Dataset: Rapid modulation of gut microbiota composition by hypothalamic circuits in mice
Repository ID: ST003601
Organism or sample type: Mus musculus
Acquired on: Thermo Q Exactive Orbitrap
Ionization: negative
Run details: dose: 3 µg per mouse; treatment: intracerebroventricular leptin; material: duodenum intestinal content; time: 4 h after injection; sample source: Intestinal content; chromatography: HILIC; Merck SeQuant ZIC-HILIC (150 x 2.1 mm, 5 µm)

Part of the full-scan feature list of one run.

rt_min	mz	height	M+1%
7.99	131.0362	2.2e5	-
7.99	256.0593	2.2e5	-
7.99	149.0466	2.1e5	-
7.99	399.2615	2.1e5	-
7.99	326.2086	2.0e5	-
7.99	146.9398	1.3e5	-
7.99	317.6408	1.0e5	-
7.99	431.2309	5.0e4	-
7.99	159.0673	4.7e4	-
7.99	137.0256	4.3e4	-
7.99	80.9172	4.0e4	-
8.05	155.0110	4.8e5	-
8.05	220.0830	2.4e5	-
8.05	499.2928	5.3e4	-
8.05	79.9570	4.6e4	-
8.05	118.0172	4.0e4	-
8.10	82.9613	4.3e5	-
8.10	542.3189	1.2e5	-
8.10	64.9702	1.1e5	-
8.10	471.2825	7.0e4	-
8.16	411.2614	2.6e5	-
8.16	150.0241	1.5e5	-
8.16	824.5470	1.4e5	-
8.21	385.2457	4.5e5	16
8.21	256.0938	6.9e4	-
8.21	470.2984	5.4e4	-
8.21	515.3276	2.6e4	-
8.27	61.9883	7.2e5	-
8.27	397.2459	6.9e5	-
8.27	179.0571	5.6e5	-
8.27	524.2987	4.7e5	23
8.27	441.2718	3.6e5	-
8.27	346.1988	1.1e5	-
8.27	348.1933	9.1e4	-
8.27	428.1435	3.3e4	-
8.32	174.0998	6.0e5	-
8.32	629.3532	3.0e5	-
8.32	429.2718	8.2e4	-
8.32	475.2198	7.4e4	-
8.32	406.1977	6.6e4	-
8.32	378.2036	6.1e4	-
8.32	742.5360	3.9e4	-
8.32	226.0654	2.8e4	-
8.38	528.2819	4.6e5	26
8.38	213.1249	4.5e5	-
8.38	372.2141	2.2e5	-
8.38	332.1649	1.5e5	16
8.38	571.3463	7.6e4	-
8.38	312.1927	4.7e4	-
8.38	792.5326	3.3e4	-
8.43	248.1140	7.5e5	-
8.43	135.0465	6.8e5	-
8.43	144.1041	5.4e5	-
8.43	217.0180	4.7e5	-
8.43	188.0936	4.2e5	-
8.43	180.0167	2.2e5	-
8.43	778.5628	1.3e5	-
8.49	492.3130	4.9e5	-
8.49	90.9812	2.6e5	-
8.49	440.2512	1.7e5	-
8.49	195.1012	1.7e5	-
8.49	546.3212	1.4e5	-
8.49	182.9963	1.2e5	-
8.49	348.1775	1.1e5	-
8.49	90.9907	9.6e4	-
8.49	140.0114	6.6e4	-
8.49	268.0825	5.9e4	-
8.54	184.0754	5.7e5	-
8.54	238.1298	2.7e5	-
8.54	211.0940	2.4e5	-
8.54	194.0943	2.3e5	-
8.54	186.0724	1.8e5	-
8.54	287.6114	6.4e4	-
8.54	183.0052	5.6e4	-
8.54	194.0834	4.6e4	-
8.59	237.0255	8.4e5	-
8.59	318.1494	8.0e5	10
8.59	225.0620	8.0e5	-
8.59	357.2145	7.6e5	16
8.59	119.0362	7.4e5	-
8.59	220.0830	7.3e5	-
8.59	99.0096	7.1e5	-
8.59	129.0206	6.7e5	-
8.59	179.0571	6.4e5	-
8.59	209.0672	5.9e5	-
8.59	261.1241	4.7e5	-
8.59	427.2563	4.4e5	16
8.59	142.9997	4.1e5	-
8.59	486.2930	4.1e5	-
8.59	415.2198	4.1e5	-
8.59	334.1773	4.0e5	16
8.59	327.0935	3.8e5	-
8.59	101.0254	3.4e5	-
8.59	112.0529	3.3e5	-
8.59	71.0139	3.2e5	-
8.59	415.2564	3.1e5	-
8.59	111.0100	3.0e5	-
8.59	429.2357	2.6e5	-
8.59	137.1056	2.4e5	-
8.59	276.0175	2.1e5	-
